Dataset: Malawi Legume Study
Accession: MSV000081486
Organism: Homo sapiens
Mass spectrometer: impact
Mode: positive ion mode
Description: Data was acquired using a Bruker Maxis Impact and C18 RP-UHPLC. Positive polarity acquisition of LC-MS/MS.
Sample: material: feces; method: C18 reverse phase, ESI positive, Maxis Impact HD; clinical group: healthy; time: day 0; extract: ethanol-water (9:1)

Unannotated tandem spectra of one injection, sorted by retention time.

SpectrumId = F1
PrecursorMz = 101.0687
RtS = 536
|m/z|rel. int.|
|:-:|:-:|
|101.070|100|
|83.085|10|

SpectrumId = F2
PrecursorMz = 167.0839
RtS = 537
|m/z|rel. int.|
|:-:|:-:|
|124.087|100|
|125.075|10|
|153.013|4|
|149.091|3|
|85.036|3|
|150.053|3|
|121.089|3|
|107.062|2|
|81.040|2|
|150.091|2|
|123.097|2|
|148.085|2|
|149.063|1|

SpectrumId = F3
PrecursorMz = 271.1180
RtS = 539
|m/z|rel. int.|
|:-:|:-:|
|230.137|100|
|148.085|46|
|271.114|25|
|231.111|23|
|231.156|19|
|254.244|17|
|90.055|16|
|137.110|16|
|162.094|15|
|133.075|14|
|123.082|13|
|126.025|13|
|255.052|11|

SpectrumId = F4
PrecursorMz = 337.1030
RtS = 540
|m/z|rel. int.|
|:-:|:-:|
|337.104|100|
|169.033|11|
|172.085|5|
|165.095|5|
|251.052|4|
|255.129|4|
|213.124|4|
|220.141|4|
|184.886|4|
|190.059|4|
|208.946|4|
|95.085|3|
|214.102|3|
|319.147|3|
|95.049|3|
|135.003|3|
|190.904|3|
|190.998|3|

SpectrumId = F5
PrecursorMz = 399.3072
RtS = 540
|m/z|rel. int.|
|:-:|:-:|
|399.308|100|
|184.890|29|
|397.216|14|
|151.001|12|
|226.952|12|
|284.811|11|
|337.122|9|
|262.118|9|
|119.084|9|
|203.034|8|
|237.012|8|
|272.966|7|
|357.148|7|
|193.081|7|
|397.179|7|
|397.456|7|
|352.801|7|
|190.904|6|

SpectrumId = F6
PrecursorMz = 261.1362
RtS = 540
|m/z|rel. int.|
|:-:|:-:|
|90.974|100|
|126.031|82|
|218.111|65|
|189.088|56|
|158.964|54|
|220.174|51|
|125.995|47|
|136.083|42|
|206.116|33|

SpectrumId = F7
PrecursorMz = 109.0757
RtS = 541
|m/z|rel. int.|
|:-:|:-:|
|109.076|100|
|92.048|3|

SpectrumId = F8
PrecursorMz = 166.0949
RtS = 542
|m/z|rel. int.|
|:-:|:-:|
|166.097|100|
|124.086|63|
|148.085|8|
|107.058|5|
|125.089|3|
|115.038|3|
|84.045|3|
|126.087|2|
|125.056|2|
|123.083|2|
|151.112|2|
|124.049|2|
|122.077|2|
|83.042|1|
|125.107|1|

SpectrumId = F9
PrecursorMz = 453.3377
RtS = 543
|m/z|rel. int.|
|:-:|:-:|
|453.332|100|
|451.262|26|
|158.968|18|
|451.202|16|
|451.294|14|
|80.947|14|
|126.140|13|
|384.971|11|
|388.969|11|
|359.304|11|
|391.197|11|
|283.988|10|
|320.887|10|
|382.870|10|
|390.875|10|
|315.034|10|
|261.884|9|
|372.097|9|

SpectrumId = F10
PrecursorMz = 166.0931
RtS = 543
|m/z|rel. int.|
|:-:|:-:|
|124.086|100|
|84.047|11|
|125.070|11|
|148.088|6|
|83.060|5|
|149.075|3|
|108.014|3|
|107.051|2|
|110.085|2|
|123.087|2|
|125.047|2|
|121.073|2|
|148.058|2|
|118.050|2|
|120.081|2|
|122.084|2|
|81.040|2|
|124.034|2|

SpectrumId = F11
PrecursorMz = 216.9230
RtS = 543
|m/z|rel. int.|
|:-:|:-:|
|80.948|100|
|173.081|81|
|174.104|43|
|175.122|43|
|201.120|40|
|163.104|32|
|204.108|32|
|215.123|32|
|160.081|31|
|176.106|29|
|216.922|25|

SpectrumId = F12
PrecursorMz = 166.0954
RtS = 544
|m/z|rel. int.|
|:-:|:-:|
|166.099|100|
|124.088|75|
|125.083|11|
|148.086|5|
|83.072|3|
|82.028|3|
|94.051|3|
|137.096|2|
|112.111|2|
|96.042|2|
|98.920|2|
|124.050|2|
|163.077|2|
|151.017|2|
|84.045|2|
|107.060|2|
|149.081|1|

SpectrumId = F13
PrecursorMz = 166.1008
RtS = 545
|m/z|rel. int.|
|:-:|:-:|
|166.097|100|
|124.087|73|
|148.086|8|
|125.078|8|
|81.042|4|
|107.064|3|
|123.093|3|
|82.026|2|
|148.145|2|
|108.007|2|
|138.089|2|
|123.079|2|
|164.120|2|
|82.011|1|
|84.043|1|
|150.075|1|
|149.083|1|
|125.023|1|

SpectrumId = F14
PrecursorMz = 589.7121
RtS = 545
|m/z|rel. int.|
|:-:|:-:|
|587.550|100|
|589.714|9|
|87.041|4|
|184.889|4|
|145.084|3|
|585.371|3|
|181.110|3|
|226.956|2|
|137.157|2|
|451.167|2|
|575.686|2|
|190.898|2|
|408.941|2|
|349.795|2|
|301.156|2|
|325.105|2|
|569.407|2|
|185.117|2|

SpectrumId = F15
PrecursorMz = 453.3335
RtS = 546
|m/z|rel. int.|
|:-:|:-:|
|187.039|100|
|453.330|37|
|218.918|12|
|237.902|11|
|218.991|11|
|451.211|11|
|90.978|10|
|178.091|9|
|179.110|9|
|120.987|9|
|198.960|9|
|260.947|9|
|134.939|9|
|284.801|9|
|317.202|9|
|195.969|8|
|215.999|8|
|285.817|8|

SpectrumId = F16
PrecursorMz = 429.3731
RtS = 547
|m/z|rel. int.|
|:-:|:-:|
|427.303|100|
|226.953|74|
|429.379|56|
|165.091|31|
|158.967|18|
|427.198|17|
|264.030|17|
|169.026|16|
|177.090|16|
|191.113|15|
|227.958|14|
|163.039|14|
|166.097|13|
|218.132|12|
|339.264|12|
|427.248|12|
|184.886|10|
|177.128|10|

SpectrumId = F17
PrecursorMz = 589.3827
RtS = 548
|m/z|rel. int.|
|:-:|:-:|
|587.548|100|
|184.892|6|
|587.446|5|
|216.924|4|
|445.303|4|
|203.127|3|
|284.812|3|
|200.132|3|
|275.099|3|
|115.074|3|
|93.037|3|
|254.050|3|
|587.717|3|
|117.087|3|
|263.961|3|
|370.812|3|
|422.880|3|
|587.404|3|

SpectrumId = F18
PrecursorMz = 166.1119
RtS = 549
|m/z|rel. int.|
|:-:|:-:|
|124.087|100|
|84.045|7|
|125.076|7|
|148.088|6|
|120.086|5|
|149.071|4|
|107.060|4|
|83.057|3|
|125.124|3|
|125.045|3|
|126.066|2|
|123.092|2|
|121.091|1|
|150.101|1|
|125.862|1|

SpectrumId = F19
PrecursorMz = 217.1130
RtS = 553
|m/z|rel. int.|
|:-:|:-:|
|80.947|100|
|90.974|43|
|82.944|31|
|203.097|28|
|106.063|27|
|123.080|26|
|121.077|25|
|184.098|21|
|200.118|21|
|163.108|19|
|173.990|19|
|177.116|19|
|201.110|19|
|148.984|16|
|178.100|15|
|159.080|14|

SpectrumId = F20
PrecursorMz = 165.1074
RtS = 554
|m/z|rel. int.|
|:-:|:-:|
|124.087|100|
|107.057|7|
|125.070|6|
|147.094|5|
|148.084|5|
|148.060|3|
|83.058|3|
|119.974|3|
|124.114|3|
|108.065|2|
|123.095|2|
|123.079|2|
|149.074|2|
|122.069|2|

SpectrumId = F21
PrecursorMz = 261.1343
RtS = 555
|m/z|rel. int.|
|:-:|:-:|
|261.130|100|
|90.972|11|
|126.025|11|
|192.903|11|
|245.830|9|
|151.097|8|
|209.896|7|
|116.066|6|
|91.978|6|
|125.081|6|
|157.986|6|
|189.091|6|
|148.905|5|

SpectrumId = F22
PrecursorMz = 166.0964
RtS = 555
|m/z|rel. int.|
|:-:|:-:|
|166.098|100|
|124.087|66|
|148.088|6|
|125.083|5|
|125.070|5|
|84.043|4|
|124.054|3|
|107.060|2|
|123.091|2|
|123.117|2|
|121.061|1|
|80.948|1|
|126.080|1|
|81.040|1|
|107.044|1|
|83.056|1|
|151.008|1|
|125.104|1|

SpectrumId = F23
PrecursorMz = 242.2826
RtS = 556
|m/z|rel. int.|
|:-:|:-:|
|107.966|100|
|195.967|83|
|105.043|71|
|175.034|71|
|184.887|68|
|146.102|56|
|128.953|49|
|197.993|49|
|142.156|46|
|157.072|46|
|185.883|44|
|90.976|39|

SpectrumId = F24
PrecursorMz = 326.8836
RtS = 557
|m/z|rel. int.|
|:-:|:-:|
|90.976|100|
|158.965|89|
|325.193|9|
|325.160|9|
|137.046|8|
|197.078|7|
|259.050|7|
|325.282|6|
|105.005|6|
|213.016|6|
|190.908|5|
|109.101|5|
|123.039|5|
|191.079|5|
|313.109|5|
|172.081|5|
|165.112|4|
|207.108|4|

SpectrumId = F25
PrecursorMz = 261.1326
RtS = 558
|m/z|rel. int.|
|:-:|:-:|
|261.130|100|
|126.027|8|
|90.976|7|
|125.078|4|
|221.249|4|
|134.100|3|

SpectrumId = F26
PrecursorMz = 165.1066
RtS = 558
|m/z|rel. int.|
|:-:|:-:|
|124.087|100|
|125.074|11|
|148.083|9|
|149.076|8|
|108.004|4|
|125.107|4|
|85.040|3|
|120.966|3|
|123.090|3|
|110.086|2|

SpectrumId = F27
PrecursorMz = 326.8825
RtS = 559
|m/z|rel. int.|
|:-:|:-:|
|90.975|100|
|158.963|45|
|283.152|14|
|325.162|10|
|239.090|9|
|190.901|9|
|104.007|8|
|219.066|8|
|240.976|7|
|146.904|7|
|325.196|7|
|105.003|6|
|159.976|6|
|175.100|6|
|284.962|6|
|232.918|6|
|148.007|6|
|210.086|6|

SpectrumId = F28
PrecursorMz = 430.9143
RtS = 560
|m/z|rel. int.|
|:-:|:-:|
|226.953|100|
|429.323|60|
|429.280|42|
|158.965|25|
|428.313|24|
|429.244|19|
|165.054|11|
|227.960|11|
|179.110|11|
|428.206|11|
|226.246|10|
|328.962|9|
|147.976|9|
|285.077|9|
|90.977|9|
|429.384|8|
|177.112|8|
|223.095|8|

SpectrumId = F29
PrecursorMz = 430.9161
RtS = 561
|m/z|rel. int.|
|:-:|:-:|
|226.953|100|
|429.282|34|
|90.975|26|
|184.890|22|
|158.966|21|
|429.315|20|
|428.308|20|
|268.141|12|
|428.236|11|
|104.008|10|
|233.075|9|
|353.015|9|
|314.925|8|
|83.063|8|
|202.984|8|
|318.871|8|
|147.017|8|
|365.133|8|

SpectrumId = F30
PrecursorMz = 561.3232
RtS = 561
|m/z|rel. int.|
|:-:|:-:|
|561.332|100|
|559.383|79|
|559.514|73|
|515.330|27|
|310.313|23|
|264.272|19|
|226.957|17|
|265.273|17|
|545.513|16|
|158.965|16|
|172.986|14|
|90.974|13|
|356.028|11|
|544.524|11|
|513.375|11|
|429.329|11|
|543.165|10|
|191.007|10|

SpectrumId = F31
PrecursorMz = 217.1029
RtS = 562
|m/z|rel. int.|
|:-:|:-:|
|217.104|100|
|80.948|13|
|149.097|8|
|160.088|7|
|134.072|6|
|162.103|6|
|186.110|6|
|96.044|5|
|108.993|5|
|148.936|5|
|160.104|5|
|120.987|5|
|90.974|4|
|175.089|4|
|123.078|4|

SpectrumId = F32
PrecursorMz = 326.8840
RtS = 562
|m/z|rel. int.|
|:-:|:-:|
|90.976|100|
|158.965|62|
|159.972|8|
|181.077|7|
|283.153|6|
|325.213|6|
|325.159|5|
|197.079|5|
|191.011|5|
|186.998|5|
|206.143|5|
|234.117|5|
|265.127|5|
|190.901|4|
|153.051|4|
|184.890|4|
|262.877|4|
|245.893|4|

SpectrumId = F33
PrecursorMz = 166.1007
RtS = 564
|m/z|rel. int.|
|:-:|:-:|
|166.098|100|
|124.087|69|
|125.078|11|
|148.088|8|
|81.043|5|
|112.983|3|
|151.011|2|
|109.065|2|
|122.092|2|
|123.092|2|
|110.079|2|
|121.088|2|
|152.118|2|
|83.054|2|
|149.083|2|
|84.046|1|
|151.092|1|

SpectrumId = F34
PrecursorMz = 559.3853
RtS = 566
|m/z|rel. int.|
|:-:|:-:|
|559.381|100|
|226.950|31|
|90.975|29|
|87.043|20|
|326.871|14|
|431.992|14|
|556.393|14|
|123.037|13|
|511.393|13|
|544.513|13|
|429.337|13|
|168.069|12|
|287.049|12|
|185.846|11|
|513.223|11|
|164.029|11|
|255.038|11|
|229.025|11|

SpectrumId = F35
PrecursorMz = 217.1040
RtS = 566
|m/z|rel. int.|
|:-:|:-:|
|217.104|100|
|80.947|11|
|90.977|7|
|148.932|4|
|138.066|4|
|175.104|4|
|82.941|3|
|191.096|3|
|201.848|3|
|152.083|3|
|173.105|3|
|146.091|3|
|173.992|2|
|191.081|2|

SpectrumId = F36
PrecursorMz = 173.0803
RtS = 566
|m/z|rel. int.|
|:-:|:-:|
|173.079|100|
|130.066|14|
|156.985|8|
|149.072|7|

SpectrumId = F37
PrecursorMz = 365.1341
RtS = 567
|m/z|rel. int.|
|:-:|:-:|
|365.136|100|
|226.953|80|
|90.976|48|
|158.964|43|
|320.872|24|
|363.181|17|
|296.060|10|
|363.212|9|
|230.981|9|
|363.257|9|
|227.953|8|
|326.085|8|
|80.951|8|
|194.090|8|
|297.900|8|
|133.963|7|
|221.151|7|
|163.005|7|

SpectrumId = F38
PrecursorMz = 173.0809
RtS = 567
|m/z|rel. int.|
|:-:|:-:|
|173.079|100|
|89.990|8|
|130.059|8|
|159.090|6|
|134.080|5|

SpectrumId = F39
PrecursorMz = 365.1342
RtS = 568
|m/z|rel. int.|
|:-:|:-:|
|226.952|100|
|90.976|76|
|158.963|57|
|363.175|33|
|151.099|18|
|363.208|18|
|277.147|17|
|99.045|15|
|184.891|13|
|231.051|12|
|295.133|12|
|296.124|12|
|80.947|12|
|349.189|12|
|303.160|11|
|181.082|11|
|204.071|11|
|211.123|11|

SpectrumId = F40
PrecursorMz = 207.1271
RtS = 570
|m/z|rel. int.|
|:-:|:-:|
|207.125|100|
|165.114|61|
|148.086|38|
|166.104|22|
|150.068|20|
|124.088|17|
|165.010|10|
|83.058|7|
|167.094|6|
|164.084|5|
|164.108|5|
|166.141|5|
|189.136|4|

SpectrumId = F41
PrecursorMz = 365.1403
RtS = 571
|m/z|rel. int.|
|:-:|:-:|
|158.966|100|
|90.975|89|
|242.971|89|
|226.952|80|
|169.048|73|
|169.079|73|
|297.131|73|
|220.139|70|
|181.153|66|
|209.075|66|
|248.139|66|
|254.092|66|
|278.074|66|
|363.216|66|
|81.065|64|
|87.043|64|
|293.132|61|
|175.151|59|

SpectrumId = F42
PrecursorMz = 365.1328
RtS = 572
|m/z|rel. int.|
|:-:|:-:|
|365.136|100|
|226.954|31|
|90.974|24|
|158.961|22|
|363.186|10|
|181.085|10|
|252.882|6|
|252.117|6|
|299.982|5|
|101.069|5|
|303.154|5|
|363.283|5|
|179.079|5|
|243.097|5|
|147.007|4|
|154.987|4|
|233.033|4|
|291.164|4|

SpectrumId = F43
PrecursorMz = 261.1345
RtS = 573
|m/z|rel. int.|
|:-:|:-:|
|261.133|100|
|90.977|16|
|126.024|12|
|102.015|10|
|165.096|7|
|201.114|6|
|116.050|6|
|148.001|5|
|232.104|5|
|125.977|5|
|193.067|5|
|108.986|5|
|184.887|5|
|127.024|4|
|224.106|4|
|164.101|4|
|158.967|4|

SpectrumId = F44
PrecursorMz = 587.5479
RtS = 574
|m/z|rel. int.|
|:-:|:-:|
|587.549|100|
|584.058|22|
|584.398|17|
|368.950|15|
|494.894|14|
|263.957|9|
|496.902|8|
|99.080|8|
|195.971|7|
|352.896|7|
|226.964|7|
|254.055|6|
|326.906|6|
|235.960|6|
|184.981|6|
|358.978|6|
|584.268|6|
|184.893|5|

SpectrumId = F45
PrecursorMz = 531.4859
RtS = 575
|m/z|rel. int.|
|:-:|:-:|
|531.486|100|
|226.953|56|
|158.967|13|
|263.959|11|
|529.364|10|
|90.974|9|
|529.417|8|
|436.943|7|
|368.951|6|
|419.066|4|
|165.015|4|
|300.090|4|
|326.890|4|
|372.861|4|
|238.019|4|
|258.012|4|
|329.241|4|
|377.895|4|

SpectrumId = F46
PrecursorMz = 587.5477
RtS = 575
|m/z|rel. int.|
|:-:|:-:|
|587.549|100|
|158.965|15|
|584.064|11|
|494.893|11|
|195.968|10|
|368.944|9|
|235.958|8|
|231.068|7|
|184.970|7|
|269.122|6|
|159.019|6|
|426.841|6|
|229.006|6|
|585.262|5|
|226.973|5|
|585.684|5|
|162.993|5|
|213.014|5|

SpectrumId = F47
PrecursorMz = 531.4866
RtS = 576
|m/z|rel. int.|
|:-:|:-:|
|531.485|100|
|226.953|24|
|158.962|11|
|90.974|4|
|529.288|3|
|436.940|3|
|216.922|2|
|227.952|2|
|122.986|2|
|213.984|2|
|198.090|2|
|465.326|2|
|342.027|2|
|161.969|2|
|169.039|2|
|181.086|2|
|189.011|2|
|226.900|2|

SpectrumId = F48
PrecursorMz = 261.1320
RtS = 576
|m/z|rel. int.|
|:-:|:-:|
|261.134|100|
|90.975|60|
|126.029|18|
|115.081|11|
|205.127|7|
|193.072|6|
|243.139|6|
|205.016|5|
|105.968|5|
|220.098|5|
|163.123|5|
|218.133|4|

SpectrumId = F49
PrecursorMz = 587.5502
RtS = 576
|m/z|rel. int.|
|:-:|:-:|
|587.547|100|
|368.956|26|
|190.019|17|
|352.903|17|
|494.895|12|
|147.021|12|
|233.042|12|
|235.962|12|
|195.974|11|
|331.948|11|
|352.777|10|
|253.935|10|
|300.944|10|
|357.161|10|
|584.717|10|
|158.957|10|
|254.056|10|
|417.224|9|

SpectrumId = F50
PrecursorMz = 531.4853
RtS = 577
|m/z|rel. int.|
|:-:|:-:|
|531.486|100|
|226.954|10|
|158.966|5|
|90.974|4|
|362.933|2|
|436.942|2|
|368.939|2|
|159.970|2|
|195.980|1|
|236.173|1|
|261.145|1|
|191.016|1|
|417.734|1|
|184.888|1|
|296.888|1|
|357.885|1|
|200.952|1|
|144.076|1|

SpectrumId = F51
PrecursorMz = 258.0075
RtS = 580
|m/z|rel. int.|
|:-:|:-:|
|90.976|100|
|87.975|17|
|190.021|15|
|181.040|12|
|190.900|12|
|147.017|9|
|198.121|9|
|91.980|8|
|200.116|8|
|234.097|8|
|190.964|8|
|103.034|6|
|132.999|6|
|93.031|5|
|173.002|5|
|107.968|5|

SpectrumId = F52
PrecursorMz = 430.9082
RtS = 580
|m/z|rel. int.|
|:-:|:-:|
|226.952|100|
|429.282|72|
|428.308|34|
|90.977|29|
|158.964|28|
|429.211|16|
|429.148|12|
|170.031|9|
|383.803|8|
|322.966|7|
|211.052|7|
|216.925|7|
|251.135|7|
|297.899|7|
|286.985|7|
|234.013|6|
|215.804|6|
|428.735|6|

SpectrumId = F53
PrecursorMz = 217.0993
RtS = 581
|m/z|rel. int.|
|:-:|:-:|
|80.947|100|
|90.976|42|
|175.104|8|
|97.076|8|
|198.188|8|

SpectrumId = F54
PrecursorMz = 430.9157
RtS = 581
|m/z|rel. int.|
|:-:|:-:|
|226.951|100|
|429.282|44|
|90.977|20|
|158.963|13|
|295.097|7|
|184.889|6|
|428.293|6|
|429.321|6|
|104.010|6|
|297.977|5|
|227.954|5|
|377.742|5|
|362.928|5|
|428.988|4|
|429.229|4|
|135.000|4|
|160.146|4|
|162.914|4|

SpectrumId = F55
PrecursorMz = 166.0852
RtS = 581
|m/z|rel. int.|
|:-:|:-:|
|124.086|100|
|125.090|11|
|148.087|11|
|107.057|5|
|84.043|4|
|83.058|3|
|150.092|2|
|137.079|2|
|150.069|2|
|124.052|2|
|121.072|1|
|123.091|1|
|149.093|1|

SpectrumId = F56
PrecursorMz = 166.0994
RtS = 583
|m/z|rel. int.|
|:-:|:-:|
|166.098|100|
|124.087|67|
|148.086|13|
|125.076|10|
|151.017|3|
|77.039|2|
|142.099|2|
|81.045|2|
|123.090|2|
|99.091|2|
|124.946|1|
|136.050|1|
|138.064|1|
|149.070|1|
|137.091|1|

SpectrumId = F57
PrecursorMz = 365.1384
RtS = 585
|m/z|rel. int.|
|:-:|:-:|
|365.136|100|
|226.950|46|
|90.976|41|
|158.965|39|
|363.180|11|
|158.939|9|
|227.960|9|
|161.022|8|
|230.991|7|
|226.909|7|
|228.955|6|
|229.076|6|
|135.082|5|
|147.012|5|
|235.090|5|
|223.166|5|
|227.026|5|
|346.020|5|

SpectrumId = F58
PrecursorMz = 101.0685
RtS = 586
|m/z|rel. int.|
|:-:|:-:|
|101.070|100|
|83.083|2|
|82.935|1|

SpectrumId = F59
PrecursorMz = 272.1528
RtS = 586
|m/z|rel. int.|
|:-:|:-:|
|272.151|100|
|230.141|97|
|231.139|29|
|134.999|13|
|148.090|12|
|229.149|9|
|146.089|8|
|172.096|7|
|177.102|7|
|189.118|7|
|251.904|7|
|149.075|6|
|202.106|6|
|151.116|6|
|198.075|6|
|227.083|5|
|254.137|5|
|212.100|5|

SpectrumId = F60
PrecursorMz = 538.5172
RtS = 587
|m/z|rel. int.|
|:-:|:-:|
|264.269|100|
|520.507|57|
|282.278|20|
|265.274|19|
|521.517|16|
|502.498|15|
|252.258|9|
|191.018|9|
|233.031|8|
|148.015|7|
|502.458|7|
|190.023|7|
|495.014|7|
|264.238|7|
|197.076|6|
|536.480|6|
|90.976|6|
|195.970|6|

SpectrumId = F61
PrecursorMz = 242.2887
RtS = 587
|m/z|rel. int.|
|:-:|:-:|
|242.287|100|
|107.966|16|
|195.977|14|
|184.092|10|
|227.157|9|
|146.070|8|
|224.991|8|
|199.093|7|
|173.983|6|
|86.995|6|
|156.134|6|
|152.966|5|
|203.122|5|
|172.962|5|

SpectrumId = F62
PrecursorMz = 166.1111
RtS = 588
|m/z|rel. int.|
|:-:|:-:|
|124.088|100|
|148.088|15|
|125.074|12|
|123.093|5|
|107.062|4|
|151.012|4|
|126.073|4|
|149.091|3|
|150.988|2|
|122.085|2|
|85.046|2|

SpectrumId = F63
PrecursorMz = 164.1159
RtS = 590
|m/z|rel. int.|
|:-:|:-:|
|124.087|100|
|164.119|38|
|123.094|12|
|122.068|9|
|120.051|8|
|161.069|8|
|132.070|8|
|84.061|6|
|123.049|6|
|122.083|5|
|125.070|5|
|134.985|4|
|116.949|4|
|80.947|4|
|148.088|4|

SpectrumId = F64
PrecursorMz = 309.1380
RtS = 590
|m/z|rel. int.|
|:-:|:-:|
|307.180|100|
|173.023|98|
|290.182|77|
|270.277|75|
|307.103|75|
|226.945|63|
|219.157|60|
|172.983|54|
|307.152|54|
|221.117|52|
|151.093|48|
|195.969|48|
|284.147|46|
|179.029|44|
|213.986|44|
|214.131|44|
|223.097|38|
|249.139|38|

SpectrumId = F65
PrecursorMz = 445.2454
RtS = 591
|m/z|rel. int.|
|:-:|:-:|
|445.239|100|
|443.340|53|
|195.968|25|
|226.949|23|
|443.297|23|
|331.945|21|
|399.241|15|
|87.974|13|
|442.330|12|
|443.235|11|
|401.957|10|
|263.960|8|
|158.968|8|
|387.176|8|
|341.202|8|
|184.891|7|
|287.868|7|
|430.835|7|

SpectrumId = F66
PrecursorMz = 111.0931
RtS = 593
|m/z|rel. int.|
|:-:|:-:|
|111.091|100|
|109.015|7|
|88.008|6|

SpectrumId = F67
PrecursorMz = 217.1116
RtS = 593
|m/z|rel. int.|
|:-:|:-:|
|80.947|100|
|90.975|55|
|137.102|20|
|188.117|17|
|148.939|17|
|177.114|17|
|175.093|12|
|148.005|10|

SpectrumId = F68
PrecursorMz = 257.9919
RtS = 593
|m/z|rel. int.|
|:-:|:-:|
|90.976|100|
|87.976|35|
|190.024|31|
|104.006|28|
|191.028|22|
|256.266|14|
|120.988|13|
|176.090|11|
|217.122|10|
|197.114|9|
|101.061|8|
|217.165|8|
|219.017|8|
|111.050|7|
|160.083|7|
|240.127|7|
|240.274|7|
|122.008|6|

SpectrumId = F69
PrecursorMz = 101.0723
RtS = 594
|m/z|rel. int.|
|:-:|:-:|
|101.071|100|
|83.086|10|
|99.053|3|

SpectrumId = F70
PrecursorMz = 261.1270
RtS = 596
|m/z|rel. int.|
|:-:|:-:|
|90.975|100|
|148.009|44|
|126.027|35|
|242.146|31|
|245.172|25|
|189.007|22|
|219.103|22|
|150.087|22|
|178.119|22|
|192.017|22|
|259.285|22|
|245.145|21|
|222.097|19|
|215.146|18|
|227.146|17|
|203.090|16|
|220.103|15|

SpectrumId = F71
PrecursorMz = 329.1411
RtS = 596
|m/z|rel. int.|
|:-:|:-:|
|90.977|100|
|105.003|94|
|327.176|77|
|138.068|55|
|219.102|52|
|259.082|48|
|83.012|47|
|123.043|45|
|123.117|42|
|165.121|42|
|192.974|42|
|282.902|41|
|327.142|41|
|286.083|39|
|191.019|38|
|193.048|38|
|207.124|38|
|223.121|38|

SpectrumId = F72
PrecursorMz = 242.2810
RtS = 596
|m/z|rel. int.|
|:-:|:-:|
|195.969|100|
|116.037|69|
|90.980|67|
|213.984|53|
|107.967|49|
|172.978|47|
|123.118|43|
|174.063|39|
|175.958|39|
|152.966|37|
|216.160|37|

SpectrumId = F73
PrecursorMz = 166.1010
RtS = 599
|m/z|rel. int.|
|:-:|:-:|
|166.097|100|
|124.087|44|
|125.086|7|
|148.085|6|
|84.043|4|
|125.062|3|
|109.000|2|
|151.017|2|
|81.038|2|
|149.078|2|
|111.085|2|
|126.085|2|
|121.084|2|
|82.026|2|
|121.976|2|
|138.089|2|

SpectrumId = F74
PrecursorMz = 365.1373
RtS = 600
|m/z|rel. int.|
|:-:|:-:|
|365.140|100|
|90.975|81|
|158.966|46|
|226.951|38|
|363.179|17|
|197.076|14|
|92.979|11|
|235.953|10|
|299.942|10|
|162.999|9|
|276.122|9|
|252.858|9|
|163.073|8|
|303.118|7|
|231.091|7|
|105.004|7|
|252.880|7|
|297.196|7|
